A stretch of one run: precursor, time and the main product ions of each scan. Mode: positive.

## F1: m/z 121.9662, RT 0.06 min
|m/z|RelativeIntensity|
|:---|:---|
|62.9299|71|
|94.0658|25|
|121.9665|100|

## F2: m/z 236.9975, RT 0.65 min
|m/z|RelativeIntensity|
|:---|:---|
|62.9824|8|
|103.0137|20|
|132.9874|100|
|147.0029|10|
|156.9872|5|
|174.9986|4|
|190.9928|4|
|236.9982|32|

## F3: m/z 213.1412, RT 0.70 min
|m/z|RelativeIntensity|
|:---|:---|
|51.9408|10|
|72.9378|5|
|90.9037|7|
|113.9639|5|
|129.0479|7|
|131.9299|31|
|145.0426|9|
|149.9404|100|
|162.9927|9|
|167.9508|9|
|172.9563|13|
|180.8880|7|
|195.1314|8|
|208.8832|14|
|213.1416|34|

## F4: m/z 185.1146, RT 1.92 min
|m/z|RelativeIntensity|
|:---|:---|
|50.0505|3|
|72.9379|6|
|84.9603|12|
|97.9314|4|
|102.9704|4|
|113.9639|10|
|131.9742|10|
|146.0524|4|
|161.9079|7|
|162.9073|5|
|162.9931|8|
|179.9209|4|
|180.8884|6|
|185.1147|100|

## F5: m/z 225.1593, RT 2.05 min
|m/z|RelativeIntensity|
|:---|:---|
|68.9446|5|
|69.0454|93|
|72.9378|12|
|90.9482|6|
|113.9642|16|
|132.9584|7|
|158.9740|7|
|176.9842|7|
|185.1152|28|
|201.8595|5|
|225.1598|100|

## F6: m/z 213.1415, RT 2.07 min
|m/z|RelativeIntensity|
|:---|:---|
|129.0479|21|
|131.0272|6|
|145.0427|33|
|147.0221|3|
|179.0998|6|
|195.1312|20|
|197.1104|9|
|213.1417|100|

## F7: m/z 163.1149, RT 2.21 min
|m/z|RelativeIntensity|
|:---|:---|
|72.9378|32|
|90.9482|13|
|113.9640|100|
|131.9744|59|
|154.9903|5|

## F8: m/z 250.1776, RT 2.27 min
|m/z|RelativeIntensity|
|:---|:---|
|134.0320|7|
|194.0397|7|
|226.9222|18|
|250.1775|100|

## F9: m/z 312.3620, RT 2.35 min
|m/z|RelativeIntensity|
|:---|:---|
|57.0708|5|
|60.0817|5|
|75.9332|4|
|81.0707|5|
|102.8995|5|
|133.0873|6|
|142.1590|5|
|192.9592|5|
|210.1201|8|
|238.1167|7|
|267.2679|9|
|312.3628|100|

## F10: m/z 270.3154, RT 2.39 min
|m/z|RelativeIntensity|
|:---|:---|
|57.0708|14|
|58.9692|5|
|69.0455|6|
|71.0865|6|
|111.8638|6|
|113.9642|8|
|134.8207|6|
|270.3155|100|

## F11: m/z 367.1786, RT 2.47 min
|m/z|RelativeIntensity|
|:---|:---|
|53.9700|4|
|58.0658|5|
|69.0457|9|
|97.1016|7|
|130.8794|4|
|190.8686|5|
|198.9910|7|
|200.9697|11|
|214.9860|100|
|215.9851|6|
|216.9659|26|
|218.9812|15|
|230.9810|43|
|232.9598|12|
|232.9963|74|
|234.9750|35|
|248.9913|68|
|250.9713|17|
|274.0306|5|
|283.0860|7|
|285.0645|24|
|299.0807|7|
|303.0748|13|

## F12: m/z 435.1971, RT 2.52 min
|m/z|RelativeIntensity|
|:---|:---|
|345.1482|100|
|346.1515|21|
|435.1981|14|

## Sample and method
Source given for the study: Rattus norvegicus
Acquired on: Q Exactive
This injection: method: wash method
Title: ONR Primary - Stool and Plasma
